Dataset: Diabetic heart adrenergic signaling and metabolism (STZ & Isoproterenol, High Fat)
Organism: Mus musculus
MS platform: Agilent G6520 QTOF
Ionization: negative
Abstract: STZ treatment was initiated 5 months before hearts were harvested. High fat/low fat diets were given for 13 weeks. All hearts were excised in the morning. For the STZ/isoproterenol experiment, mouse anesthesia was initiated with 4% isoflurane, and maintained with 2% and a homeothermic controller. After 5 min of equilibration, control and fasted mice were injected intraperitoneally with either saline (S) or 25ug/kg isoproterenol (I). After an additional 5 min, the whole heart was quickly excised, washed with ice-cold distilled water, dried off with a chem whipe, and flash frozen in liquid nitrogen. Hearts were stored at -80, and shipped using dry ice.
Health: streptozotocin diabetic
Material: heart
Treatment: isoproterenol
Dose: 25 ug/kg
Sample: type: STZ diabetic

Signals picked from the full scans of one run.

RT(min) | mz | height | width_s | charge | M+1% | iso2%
31.79 | 834.509 | 1.7e3 | 27 | - | - | -
31.79 | 285.085 | 1.2e3 | 18 | - | - | -
31.79 | 136.927 | 1.1e3 | 9 | - | - | -
31.83 | 770.520 | 1.0e3 | 18 | - | - | -
31.83 | 789.498 | 8.5e2 | 27 | - | - | -
31.84 | 849.535 | 1.3e3 | 35 | - | - | -
31.86 | 759.535 | 9.6e2 | 14 | - | - | -
31.86 | 227.189 | 9.4e2 | 39 | - | - | -
31.88 | 198.942 | 1.1e3 | 85 | - | - | -
31.89 | 465.107 | 1.1e3 | 30 | - | - | -
31.89 | 854.543 | 1.0e3 | 38 | - | - | -
31.91 | 812.504 | 2.7e3 | 85 | 1 | 26 | -
31.93 | 745.458 | 1.5e3 | 39 | - | - | -
31.93 | 755.461 | 1.4e3 | 117 | - | - | -
31.94 | 809.551 | 2.0e3 | 105 | - | - | -
31.94 | 303.218 | 1.2e3 | 81 | 1 | 27 | -
31.97 | 824.525 | 1.1e3 | 15 | - | - | -
31.97 | 1024.329 | 1.1e3 | 45 | - | - | -
31.97 | 289.046 | 9.3e2 | 23 | - | - | -
31.97 | 208.058 | 8.8e2 | 45 | - | - | -
32.04 | 873.558 | 1.6e3 | 113 | - | - | -
32.06 | 1025.325 | 1.1e3 | 69 | 1 | 66 | -
32.06 | 864.532 | 8.9e2 | 41 | - | - | -
32.07 | 1023.323 | 1.3e3 | 50 | - | - | -
32.07 | 232.989 | 8.4e2 | 29 | - | - | -
32.09 | 840.541 | 2.5e3 | 126 | - | - | -
32.09 | 247.036 | 1.3e3 | 13 | - | - | -
32.11 | 808.549 | 3.8e3 | 104 | - | - | -
32.12 | 758.521 | 1.4e3 | 19 | - | - | -
32.14 | 878.559 | 1.2e3 | 90 | - | - | -
32.16 | 798.508 | 9.1e2 | 33 | - | - | -
32.16 | 738.450 | 8.3e2 | 44 | 1 | 69 | -
32.17 | 751.500 | 1.4e3 | 104 | - | - | -
32.19 | 233.031 | 9.8e2 | 23 | - | - | -
32.22 | 750.498 | 4.4e3 | 113 | - | - | -
32.22 | 897.573 | 1.9e3 | 110 | - | - | -
32.22 | 745.454 | 1.3e3 | 50 | - | - | -
32.22 | 852.535 | 9.6e2 | 66 | - | - | -
32.22 | 793.533 | 9.1e2 | 5 | - | - | -
32.24 | 781.470 | 1.1e3 | 58 | 1 | 60 | -
32.24 | 839.529 | 8.6e2 | 108 | - | - | -
32.27 | 711.912 | 9.5e2 | 220 | - | - | -
32.27 | 198.941 | 8.9e2 | 7 | - | - | -
32.32 | 841.544 | 1.4e3 | 122 | - | - | -
32.37 | 872.557 | 4.2e3 | 134 | - | - | -
32.37 | 593.546 | 1.2e3 | 132 | - | - | -
32.37 | 146.019 | 1.1e3 | 26 | - | - | -
32.37 | 834.521 | 8.3e2 | 30 | - | - | -
32.39 | 407.139 | 8.4e2 | 30 | - | - | -
32.41 | 900.537 | 1.1e3 | 69 | - | - | -
32.41 | 1159.952 | 1.0e3 | 291 | - | - | -
32.42 | 329.236 | 1.1e3 | 37 | - | - | -
32.42 | 442.118 | 1.1e3 | 42 | - | - | -
32.42 | 828.961 | 1.0e3 | 62 | - | - | -
32.44 | 758.502 | 1.1e3 | 6 | - | - | -
32.46 | 257.911 | 9.1e2 | 66 | - | - | -
32.51 | 233.029 | 1.1e3 | 13 | - | - | -
32.52 | 256.223 | 1.2e3 | 114 | - | - | -
32.54 | 899.535 | 2.0e3 | 71 | - | - | -
32.54 | 465.103 | 1.2e3 | 6 | - | - | -
32.56 | 592.543 | 2.4e3 | 182 | - | - | -
32.56 | 247.031 | 1.3e3 | 27 | - | - | -
32.56 | 282.238 | 8.7e2 | 37 | - | - | -
32.57 | 788.504 | 2.0e3 | 115 | - | - | -
32.57 | 878.552 | 1.2e3 | 33 | - | - | -
32.57 | 465.108 | 1.1e3 | 27 | - | - | -
32.61 | 809.554 | 1.3e3 | 9 | - | - | -
32.62 | 247.035 | 1.0e3 | 9 | - | - | -
32.64 | 211.067 | 1.7e3 | 150 | - | - | -
32.64 | 758.489 | 1.4e3 | 19 | 1 | 53 | -
32.64 | 755.484 | 1.2e3 | 30 | - | - | -
32.64 | 656.544 | 1.2e3 | 117 | 1 | 43 | 43
32.65 | 752.500 | 1.6e3 | 92 | - | - | -
32.65 | 600.211 | 1.2e3 | 86 | 1 | 45 | -
32.69 | 787.503 | 4.5e3 | 100 | - | - | -
32.69 | 866.546 | 1.1e3 | 7 | - | - | -
32.70 | 198.943 | 1.1e3 | 96 | - | - | -
32.75 | 176.035 | 1.5e3 | 103 | - | - | -
32.80 | 817.548 | 2.1e3 | 75 | - | - | -
32.80 | 303.216 | 8.5e2 | 38 | - | - | -
32.82 | 754.509 | 1.7e3 | 82 | - | - | -
32.82 | 776.520 | 1.7e3 | 44 | - | - | -
32.82 | 592.334 | 8.9e2 | 22 | - | - | -
32.84 | 880.550 | 1.1e3 | 62 | - | - | -
32.85 | 753.486 | 1.0e3 | 19 | - | - | -
32.85 | 631.521 | 9.1e2 | 77 | - | - | -
32.87 | 700.479 | 1.9e3 | 226 | - | - | -
32.87 | 885.513 | 9.6e2 | 7 | - | - | -
32.89 | 280.970 | 8.3e2 | 20 | - | - | -
32.92 | 823.534 | 3.7e3 | 75 | - | - | -
32.92 | 785.556 | 2.8e3 | 73 | - | - | -
32.92 | 465.110 | 8.3e2 | 6 | - | - | -
32.94 | 699.470 | 4.1e3 | 207 | - | - | -
32.94 | 248.960 | 1.4e3 | 122 | - | - | -
32.95 | 766.501 | 8.9e2 | 15 | - | - | -
32.97 | 758.481 | 1.7e3 | 36 | - | - | -
33.02 | 721.451 | 2.3e3 | 63 | - | - | -
33.02 | 770.539 | 2.3e3 | 72 | - | - | -
33.04 | 176.034 | 1.5e3 | 50 | - | - | -
33.04 | 753.494 | 9.2e2 | 33 | - | - | -
